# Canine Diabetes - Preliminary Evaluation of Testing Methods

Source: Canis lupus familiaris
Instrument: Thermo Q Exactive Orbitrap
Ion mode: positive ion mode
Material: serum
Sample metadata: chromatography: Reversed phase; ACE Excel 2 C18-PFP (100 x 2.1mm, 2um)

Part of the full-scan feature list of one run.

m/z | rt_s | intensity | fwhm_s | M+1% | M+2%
515.3114 | 814 | 1.4e5 | 4 | 89 | -
225.1479 | 814 | 1.2e5 | 3 | - | -
598.2640 | 814 | 8.6e4 | 4 | - | -
149.0595 | 814 | 7.8e4 | 4 | - | -
544.3355 | 814 | 1.3e5 | 5 | - | -
202.5088 | 814 | 1.1e5 | 61 | - | -
570.3531 | 814 | 9.4e4 | 3 | - | -
290.6386 | 814 | 8.3e4 | 4 | - | -
199.1688 | 815 | 5.8e5 | 5 | 13 | -
530.3227 | 815 | 2.1e5 | 3 | - | -
289.6407 | 815 | 1.7e5 | 5 | - | -
457.3032 | 815 | 1.5e5 | 3 | - | -
181.1582 | 815 | 1.1e5 | 5 | - | -
269.1148 | 815 | 8.7e4 | 3 | - | -
280.6542 | 815 | 8.3e4 | 5 | - | -
279.2312 | 815 | 7.3e4 | 5 | - | -
444.3076 | 816 | 4.5e5 | 4 | - | -
271.2262 | 816 | 7.5e4 | 4 | - | -
91.0081 | 817 | 2.4e5 | 7 | - | -
92.5031 | 817 | 2.0e5 | 5 | - | -
269.2080 | 817 | 3.6e5 | 4 | - | -
282.9095 | 817 | 9.1e4 | 88 | - | -
247.2261 | 818 | 3.0e5 | 4 | - | -
153.9930 | 818 | 9.6e4 | 155 | - | -
250.1772 | 818 | 8.5e4 | 9 | - | -
131.0222 | 819 | 1.2e5 | 90 | - | -
89.0081 | 820 | 5.5e5 | 14 | - | -
92.5031 | 820 | 2.0e5 | 8 | - | -
108.0228 | 820 | 1.7e5 | 121 | - | -
70.9910 | 820 | 1.5e5 | 18 | - | -
109.0226 | 821 | 6.2e5 | 57 | - | -
170.0961 | 821 | 2.1e5 | 3 | - | -
240.2314 | 821 | 1.2e5 | 23 | - | -
282.2786 | 821 | 1.2e5 | 3 | - | -
82.0221 | 821 | 9.4e4 | 12 | - | -
140.0679 | 822 | 8.2e5 | 34 | - | -
572.3699 | 822 | 4.4e5 | 3 | 32 | -
281.2466 | 822 | 2.3e5 | 3 | - | -
299.2571 | 822 | 2.1e5 | 3 | - | -
314.6478 | 822 | 8.0e4 | 4 | - | -
211.2052 | 823 | 8.7e4 | 10 | - | -
530.3235 | 824 | 1.8e5 | 4 | 26 | -
310.1536 | 825 | 6.6e5 | 5 | 30 | -
280.6539 | 825 | 6.5e5 | 5 | 29 | -
288.6405 | 825 | 5.1e5 | 5 | 26 | -
84.0637 | 825 | 5.1e5 | 10 | - | -
290.6379 | 825 | 5.1e5 | 5 | 33 | -
311.1514 | 825 | 2.6e5 | 5 | 33 | -
288.1420 | 825 | 2.4e5 | 5 | - | -
114.5161 | 825 | 1.1e5 | 96 | - | -
291.6378 | 825 | 1.0e5 | 5 | - | -
550.3142 | 825 | 8.9e4 | 3 | - | -
301.1674 | 825 | 8.8e4 | 4 | - | -
195.9930 | 825 | 6.2e5 | 151 | 13 | -
128.1180 | 825 | 1.1e5 | 8 | - | -
91.0274 | 825 | 9.4e4 | 8 | - | -
297.2417 | 825 | 9.2e4 | 5 | - | -
92.5031 | 826 | 2.3e5 | 4 | - | -
98.5150 | 826 | 1.2e5 | 5 | - | -
480.3068 | 826 | 7.7e4 | 4 | - | -
279.1010 | 827 | 4.6e5 | 3 | - | -
482.3599 | 827 | 2.9e5 | 5 | 24 | -
251.0696 | 827 | 1.7e5 | 3 | - | -
347.1247 | 827 | 1.6e5 | 3 | - | -
316.3202 | 827 | 1.5e5 | 4 | - | -
325.1425 | 827 | 1.0e5 | 3 | - | -
89.0081 | 828 | 6.1e5 | 8 | - | -
91.0083 | 828 | 2.6e5 | 13 | - | -
149.9878 | 828 | 8.4e4 | 102 | - | -
110.9888 | 828 | 2.5e5 | 7 | - | -
70.9910 | 828 | 1.3e5 | 4 | - | -
111.9857 | 828 | 9.1e4 | 7 | - | -
314.6481 | 829 | 2.2e5 | 3 | 32 | -
204.1379 | 830 | 5.0e5 | 3 | 16 | -
137.0373 | 831 | 8.4e4 | 17 | - | -
81.5204 | 832 | 9.6e5 | 4 | - | -
156.9903 | 832 | 3.6e5 | 293 | - | -
119.0134 | 832 | 1.7e5 | 111 | - | -
411.0928 | 833 | 3.5e5 | 4 | 36 | 17
389.1107 | 833 | 3.2e5 | 3 | 36 | -
445.2550 | 833 | 3.2e5 | 3 | 25 | -
405.2621 | 833 | 1.5e5 | 3 | - | -
371.1004 | 833 | 1.0e5 | 4 | - | -
297.0818 | 833 | 8.2e4 | 3 | - | -
209.1532 | 834 | 5.5e5 | 4 | - | -
84.0576 | 834 | 8.6e4 | 10 | - | -
406.1375 | 834 | 8.5e4 | 3 | - | -
702.2116 | 835 | 7.9e4 | 19 | - | -
102.0656 | 835 | 7.5e4 | 9 | - | -
322.2945 | 836 | 1.2e5 | 4 | - | -
305.2676 | 836 | 9.7e4 | 6 | - | -
327.2496 | 836 | 9.6e4 | 7 | - | -
89.0081 | 837 | 5.8e5 | 4 | - | -
508.3752 | 837 | 2.6e5 | 6 | 27 | -
468.3067 | 837 | 1.2e5 | 3 | - | -
255.2311 | 837 | 8.4e4 | 4 | - | -
81.5204 | 838 | 9.6e5 | 14 | - | -
225.2207 | 838 | 9.4e4 | 18 | - | -
84.0575 | 839 | 7.5e4 | 4 | - | -
548.3698 | 839 | 2.4e5 | 5 | 30 | -
99.0137 | 839 | 1.2e5 | 32 | - | -
704.5761 | 839 | 1.1e5 | 83 | - | -
111.9861 | 839 | 1.1e5 | 21 | - | -
325.1423 | 839 | 8.4e4 | 3 | - | -
130.0347 | 839 | 8.1e4 | 44 | - | -
316.3199 | 841 | 1.2e5 | 4 | - | -
223.9877 | 843 | 4.2e5 | 231 | - | -
181.9879 | 843 | 3.8e5 | 159 | - | -
91.0083 | 843 | 2.8e5 | 13 | - | -
410.3467 | 843 | 1.4e5 | 3 | - | -
92.0064 | 843 | 1.1e5 | 39 | - | -
196.4934 | 843 | 1.0e5 | 110 | - | -
91.0274 | 843 | 8.4e4 | 13 | - | -
352.2893 | 844 | 1.2e5 | 81 | - | -
102.0656 | 844 | 8.6e4 | 5 | - | -
89.0081 | 845 | 5.7e5 | 16 | - | -
92.5032 | 845 | 2.5e5 | 41 | - | -
304.1533 | 845 | 1.6e5 | 5 | - | -
158.9858 | 845 | 1.4e5 | 161 | - | -
324.6670 | 845 | 1.2e5 | 4 | - | -
532.3362 | 845 | 8.1e4 | 5 | - | -
130.5215 | 846 | 7.3e5 | 153 | - | -
112.0501 | 846 | 1.1e5 | 17 | - | -
82.0221 | 846 | 7.7e4 | 8 | - | -
283.2240 | 847 | 1.2e5 | 4 | - | -
261.2417 | 847 | 7.4e4 | 4 | - | -
249.1841 | 847 | 6.2e5 | 3 | 18 | -
366.3204 | 847 | 4.2e5 | 4 | - | -
371.2755 | 847 | 1.9e5 | 3 | - | -
70.9910 | 847 | 1.8e5 | 37 | - | -
349.2935 | 847 | 1.6e5 | 4 | - | -
110.9893 | 848 | 2.9e5 | 23 | - | -
363.2188 | 849 | 3.3e5 | 4 | - | -
429.3716 | 849 | 1.7e5 | 46 | - | -
115.9640 | 849 | 8.0e4 | 135 | - | -
385.2003 | 849 | 8.0e4 | 3 | - | -
84.0576 | 849 | 8.0e4 | 5 | - | -
207.5009 | 850 | 8.3e4 | 63 | - | -
300.2888 | 850 | 1.4e5 | 5 | - | -
322.2942 | 851 | 5.6e5 | 3 | 18 | -
203.1061 | 851 | 3.7e5 | 3 | - | -
327.2497 | 851 | 3.3e5 | 3 | - | -
305.2676 | 851 | 2.5e5 | 4 | - | -
322.2369 | 851 | 2.4e5 | 3 | - | -
161.0957 | 851 | 1.8e5 | 3 | - | -
308.2210 | 851 | 1.5e5 | 3 | - | -
318.0623 | 851 | 1.3e5 | 3 | - | -
255.2313 | 851 | 1.1e5 | 5 | - | -
213.1842 | 853 | 1.7e5 | 5 | - | -
215.9828 | 853 | 9.8e4 | 62 | - | -
546.3982 | 853 | 8.5e4 | 4 | - | -
372.3095 | 853 | 7.8e4 | 4 | - | -
228.2680 | 854 | 2.3e5 | 5 | - | -
227.0151 | 854 | 8.0e4 | 37 | - | -
283.2623 | 855 | 2.0e5 | 3 | - | -
89.0081 | 856 | 5.8e5 | 4 | - | -
91.0084 | 856 | 3.2e5 | 14 | - | -
410.7607 | 856 | 1.2e5 | 50 | 57 | -
297.2414 | 856 | 8.4e4 | 4 | - | -
251.1998 | 857 | 4.1e5 | 3 | - | -
482.3230 | 857 | 3.1e5 | 4 | 27 | -
283.2237 | 857 | 1.6e5 | 4 | - | -
139.0750 | 857 | 1.3e5 | 4 | - | -
128.1180 | 857 | 1.2e5 | 6 | - | -
219.1737 | 858 | 5.5e5 | 3 | - | -
111.0508 | 858 | 2.9e5 | 58 | - | -
261.2417 | 858 | 2.0e5 | 4 | - | -
502.3725 | 858 | 1.0e5 | 6 | - | -
701.5568 | 858 | 9.0e4 | 38 | - | -
85.0760 | 859 | 9.6e5 | 6 | - | -
269.2465 | 859 | 2.3e5 | 4 | - | -
418.7478 | 859 | 1.4e5 | 44 | - | -
291.2286 | 859 | 9.3e4 | 3 | - | -
614.4834 | 859 | 8.2e4 | 3 | - | -
93.5030 | 859 | 7.6e4 | 54 | - | -
89.5066 | 860 | 8.3e5 | 5 | - | -
89.0081 | 860 | 6.0e5 | 25 | - | -
110.9891 | 860 | 3.0e5 | 12 | - | -
84.0576 | 861 | 9.3e4 | 8 | - | -
458.3464 | 862 | 1.8e5 | 11 | 26 | -
112.0485 | 862 | 1.2e5 | 58 | - | -
703.5730 | 863 | 2.5e5 | 110 | - | -
343.7865 | 863 | 8.9e4 | 64 | - | -
729.5889 | 863 | 7.6e4 | 55 | - | -
89.5066 | 864 | 7.6e5 | 6 | - | -
328.3199 | 864 | 2.4e5 | 3 | - | -
310.3094 | 864 | 1.8e5 | 3 | - | -
350.3022 | 864 | 1.7e5 | 3 | - | -
658.5085 | 864 | 7.5e4 | 5 | - | -
91.0083 | 865 | 2.7e5 | 8 | - | -
414.3202 | 866 | 2.4e5 | 10 | 27 | -
419.2762 | 866 | 1.1e5 | 5 | 30 | -
302.1751 | 866 | 7.8e4 | 7 | - | -
311.1615 | 866 | 5.5e5 | 5 | 28 | -
283.2624 | 866 | 5.3e5 | 3 | - | -
312.1598 | 866 | 2.1e5 | 5 | 19 | -
310.1621 | 866 | 1.3e5 | 6 | - | -
241.2155 | 866 | 8.8e4 | 25 | - | -
546.3519 | 867 | 3.8e5 | 5 | 27 | -
84.0576 | 867 | 9.5e4 | 5 | - | -
184.0729 | 867 | 8.8e4 | 10 | - | -
309.6636 | 867 | 7.8e4 | 5 | - | -
614.4822 | 868 | 1.0e5 | 9 | 34 | -
332.6725 | 868 | 9.6e4 | 5 | - | -
310.6505 | 869 | 2.7e5 | 3 | - | -
227.2000 | 869 | 1.8e5 | 6 | - | -
398.3243 | 869 | 1.4e5 | 4 | - | -
290.1382 | 869 | 1.2e5 | 4 | - | -
504.3056 | 869 | 1.1e5 | 3 | - | -
370.2940 | 869 | 2.7e5 | 5 | 23 | -
375.2495 | 869 | 1.5e5 | 5 | 27 | -
92.0063 | 869 | 1.2e5 | 8 | - | -
227.1273 | 869 | 9.3e4 | 3 | - | -
277.1790 | 871 | 5.8e5 | 3 | 21 | -
262.1429 | 871 | 2.9e5 | 3 | - | -
310.3094 | 871 | 1.8e5 | 4 | - | -
328.3201 | 871 | 1.5e5 | 5 | - | -
350.3024 | 871 | 1.1e5 | 3 | - | -
365.1347 | 872 | 4.5e5 | 7 | - | -
92.5031 | 872 | 2.7e5 | 15 | - | -
570.4563 | 872 | 1.7e5 | 6 | 27 | -
92.0063 | 872 | 1.2e5 | 14 | - | -
84.0576 | 872 | 8.9e4 | 7 | - | -
115.0863 | 872 | 7.4e4 | 6 | - | -
91.0083 | 873 | 3.1e5 | 5 | - | -
110.9897 | 873 | 2.8e5 | 13 | - | -
103.0864 | 873 | 2.6e5 | 8 | - | -
343.2846 | 873 | 1.7e5 | 112 | - | -
111.9867 | 873 | 1.1e5 | 9 | - | -
794.6058 | 873 | 7.6e4 | 33 | - | -
89.5065 | 874 | 7.1e5 | 6 | - | -
221.1530 | 874 | 1.4e5 | 6 | - | -
418.2483 | 874 | 9.1e4 | 20 | - | -
407.7477 | 874 | 7.9e4 | 29 | - | -
283.2623 | 874 | 3.7e5 | 3 | - | -
468.3886 | 874 | 1.4e5 | 3 | - | -
163.0749 | 875 | 6.5e5 | 7 | - | -
343.1529 | 875 | 3.2e5 | 7 | - | -
360.1793 | 875 | 2.2e5 | 6 | - | -
111.0537 | 875 | 1.7e5 | 7 | - | -
403.2461 | 875 | 1.5e5 | 9 | 22 | -
366.1381 | 875 | 9.1e4 | 7 | - | -
443.2391 | 875 | 8.4e4 | 5 | - | -
526.4298 | 876 | 2.3e5 | 8 | 36 | -
421.3510 | 876 | 9.2e4 | 7 | - | -
646.2774 | 876 | 8.4e4 | 12 | - | -
297.2415 | 876 | 7.5e4 | 5 | - | -
111.0382 | 877 | 4.8e5 | 7 | - | -
302.1750 | 877 | 2.7e5 | 6 | 35 | -
312.1590 | 878 | 9.1e5 | 6 | 30 | -
104.1068 | 878 | 8.7e5 | 6 | 7 | -
320.1665 | 878 | 8.3e5 | 5 | 26 | -
332.6723 | 878 | 7.8e5 | 6 | 42 | -
310.1616 | 878 | 6.4e5 | 6 | 31 | -
552.3292 | 878 | 5.6e5 | 5 | 54 | -
309.6626 | 878 | 4.5e5 | 6 | - | -
321.1645 | 878 | 2.8e5 | 5 | 38 | -
281.6613 | 878 | 1.9e5 | 5 | 34 | -
429.3171 | 878 | 1.1e5 | 3 | - | -
83.0800 | 878 | 9.1e4 | 10 | - | -
330.1760 | 878 | 9.0e4 | 4 | 28 | -
330.6754 | 878 | 8.8e4 | 6 | 29 | -
361.1241 | 878 | 8.3e4 | 4 | - | -
814.0104 | 878 | 7.6e4 | 3 | 91 | -
424.3622 | 879 | 2.7e5 | 4 | - | -
74.0600 | 880 | 4.0e5 | 53 | - | -
681.4292 | 880 | 7.8e4 | 8 | 70 | -
91.0082 | 881 | 2.8e5 | 13 | - | -
487.3596 | 881 | 1.2e5 | 6 | 29 | -
114.5173 | 881 | 8.3e4 | 21 | - | -
506.3616 | 881 | 7.3e4 | 5 | - | -
482.4039 | 881 | 4.8e5 | 10 | 37 | -
313.1424 | 882 | 3.2e5 | 4 | - | -
128.1180 | 882 | 2.0e5 | 6 | - | -
126.1025 | 882 | 1.8e5 | 6 | - | -
140.0816 | 882 | 1.5e5 | 6 | - | -
275.2574 | 882 | 1.5e5 | 3 | - | -
112.0865 | 882 | 9.6e4 | 6 | - | -
205.0855 | 883 | 9.3e5 | 3 | - | -
229.5822 | 883 | 3.4e5 | 4 | 23 | -
81.5204 | 883 | 3.1e5 | 13 | - | -
209.0689 | 883 | 2.9e5 | 3 | - | -
301.1401 | 883 | 1.2e5 | 2 | - | -
297.2398 | 883 | 1.2e5 | 4 | - | -
299.2573 | 883 | 1.1e5 | 13 | - | -
230.5795 | 883 | 1.0e5 | 4 | - | -
210.0666 | 883 | 9.8e4 | 2 | - | -
190.0495 | 883 | 9.0e4 | 3 | - | -
142.0973 | 883 | 7.9e4 | 7 | - | -
89.5066 | 884 | 5.5e5 | 5 | - | -
380.3361 | 884 | 4.5e5 | 3 | - | -
228.2316 | 884 | 2.5e5 | 4 | - | -
385.2916 | 884 | 2.3e5 | 3 | - | -
550.3855 | 884 | 2.1e5 | 5 | 30 | -
363.3094 | 884 | 1.5e5 | 3 | - | -
466.3287 | 884 | 1.2e5 | 4 | - | -
283.2623 | 884 | 7.4e4 | 4 | - | -
420.2488 | 885 | 1.9e5 | 25 | - | -
70.9910 | 885 | 1.6e5 | 28 | - | -
421.2475 | 885 | 9.3e4 | 19 | - | -
110.8968 | 885 | 8.0e4 | 4 | - | -
438.3779 | 885 | 7.7e5 | 11 | 26 | 4
443.3332 | 885 | 2.8e5 | 12 | 29 | -
92.5031 | 885 | 2.6e5 | 17 | - | -
421.3511 | 885 | 1.3e5 | 10 | 35 | -
89.0081 | 886 | 5.0e5 | 3 | - | -
78.9987 | 887 | 8.4e4 | 17 | - | -
256.2991 | 888 | 3.4e5 | 14 | 19 | -
478.3291 | 888 | 9.0e4 | 32 | - | -
336.3096 | 888 | 6.1e5 | 3 | 19 | -
445.1191 | 888 | 5.3e5 | 4 | 38 | 27
463.1296 | 888 | 4.8e5 | 4 | 46 | 26
480.1561 | 888 | 4.6e5 | 4 | 39 | 25
341.2651 | 888 | 3.1e5 | 3 | - | -
319.2832 | 888 | 2.9e5 | 3 | 24 | -
485.1113 | 888 | 2.7e5 | 4 | 40 | 25
223.0627 | 888 | 1.9e5 | 4 | - | -
190.0709 | 888 | 1.7e5 | 4 | - | -
371.0999 | 888 | 9.3e4 | 4 | - | -
297.0815 | 888 | 9.1e4 | 4 | - | -
149.0446 | 888 | 7.8e4 | 4 | - | -
89.5066 | 889 | 6.0e5 | 6 | - | -
89.0081 | 889 | 5.3e5 | 10 | - | -
109.0225 | 889 | 3.6e5 | 82 | - | -
111.9867 | 889 | 1.1e5 | 22 | - | -
377.3248 | 890 | 3.8e5 | 7 | 25 | -
526.4301 | 890 | 1.2e5 | 6 | - | -
399.3069 | 891 | 4.1e5 | 8 | 25 | -
140.0679 | 891 | 2.0e5 | 18 | - | -
286.3095 | 892 | 3.5e5 | 5 | 17 | -
81.5204 | 892 | 3.1e5 | 3 | - | -
91.0084 | 892 | 2.9e5 | 14 | - | -
92.0062 | 892 | 8.6e4 | 12 | - | -
311.2552 | 892 | 7.6e4 | 11 | - | -
424.3408 | 893 | 2.3e5 | 5 | 22 | -
638.4011 | 893 | 2.0e5 | 4 | 38 | -
81.5204 | 895 | 2.4e5 | 6 | - | -
275.2573 | 895 | 2.2e5 | 3 | - | -
297.2396 | 895 | 1.4e5 | 4 | - | -
151.0967 | 895 | 1.2e5 | 19 | - | -
355.2807 | 896 | 4.9e5 | 7 | 21 | -
333.2988 | 896 | 4.0e5 | 7 | 26 | -
103.0864 | 896 | 4.5e5 | 13 | - | -
153.1132 | 896 | 8.2e4 | 8 | - | -
304.2982 | 897 | 2.4e5 | 3 | - | -
84.0575 | 897 | 1.9e5 | 7 | - | -
299.2562 | 897 | 1.7e5 | 4 | - | -
574.5754 | 897 | 1.3e5 | 6 | 25 | -
81.0447 | 898 | 2.8e5 | 42 | - | -
510.3908 | 898 | 1.2e5 | 7 | - | -
122.0219 | 898 | 7.8e4 | 4 | - | -
120.0253 | 899 | 8.4e5 | 11 | - | -
89.5066 | 899 | 5.3e5 | 14 | - | -
89.0081 | 899 | 4.6e5 | 4 | - | -
108.5176 | 899 | 2.3e5 | 129 | - | -
120.5270 | 899 | 1.1e5 | 3 | - | -
71.0833 | 899 | 7.8e4 | 7 | - | -
111.0386 | 899 | 4.6e5 | 5 | - | -
71.0853 | 899 | 3.3e5 | 6 | - | -
160.9825 | 899 | 1.5e5 | 118 | - | -
922.8565 | 899 | 7.9e4 | 8 | - | -
90.5258 | 900 | 3.4e5 | 41 | - | -
242.6777 | 900 | 1.2e5 | 3 | - | -
121.0231 | 901 | 3.8e5 | 8 | - | -
110.0234 | 901 | 2.9e5 | 99 | - | -
81.5204 | 901 | 2.1e5 | 4 | - | -
420.7458 | 901 | 1.9e5 | 63 | - | -
224.9884 | 901 | 8.3e4 | 4 | - | -
199.1685 | 901 | 3.3e5 | 4 | - | -
111.1165 | 901 | 2.0e5 | 4 | - | -
93.5030 | 901 | 9.8e4 | 23 | - | -
538.3861 | 901 | 9.0e4 | 6 | - | -
311.2548 | 902 | 9.5e4 | 9 | - | -
91.0082 | 903 | 2.7e5 | 5 | - | -
289.2727 | 903 | 1.3e5 | 5 | - | -
299.2569 | 905 | 1.5e5 | 4 | - | -
395.3549 | 905 | 9.2e4 | 5 | - | -
399.3071 | 905 | 1.3e5 | 8 | - | -
433.7560 | 905 | 8.7e4 | 47 | - | -
89.0081 | 906 | 4.6e5 | 15 | - | -
371.1816 | 906 | 2.8e5 | 3 | - | -
91.0055 | 906 | 1.2e5 | 9 | - | -
349.1997 | 907 | 2.8e5 | 3 | - | -
366.2265 | 907 | 1.3e5 | 4 | - | -
92.0063 | 907 | 9.5e4 | 12 | - | -
300.2888 | 908 | 4.3e5 | 4 | 21 | -
112.0495 | 908 | 1.3e5 | 22 | - | -
351.3286 | 910 | 1.0e5 | 8 | - | -
280.2626 | 910 | 9.7e4 | 6 | - | -
92.0061 | 910 | 8.1e4 | 4 | - | -
81.0447 | 911 | 3.0e5 | 18 | - | -
125.0959 | 912 | 4.8e5 | 3 | - | -
443.2394 | 912 | 3.2e5 | 3 | 32 | -
438.2843 | 912 | 2.5e5 | 3 | - | -
279.1585 | 912 | 2.0e5 | 5 | - | -
143.1063 | 912 | 1.2e5 | 3 | - | -
87.0916 | 912 | 1.9e5 | 5 | - | -
101.0344 | 912 | 1.1e5 | 18 | - | -
86.0793 | 912 | 9.0e4 | 16 | - | -
538.3855 | 913 | 2.2e5 | 6 | 39 | -
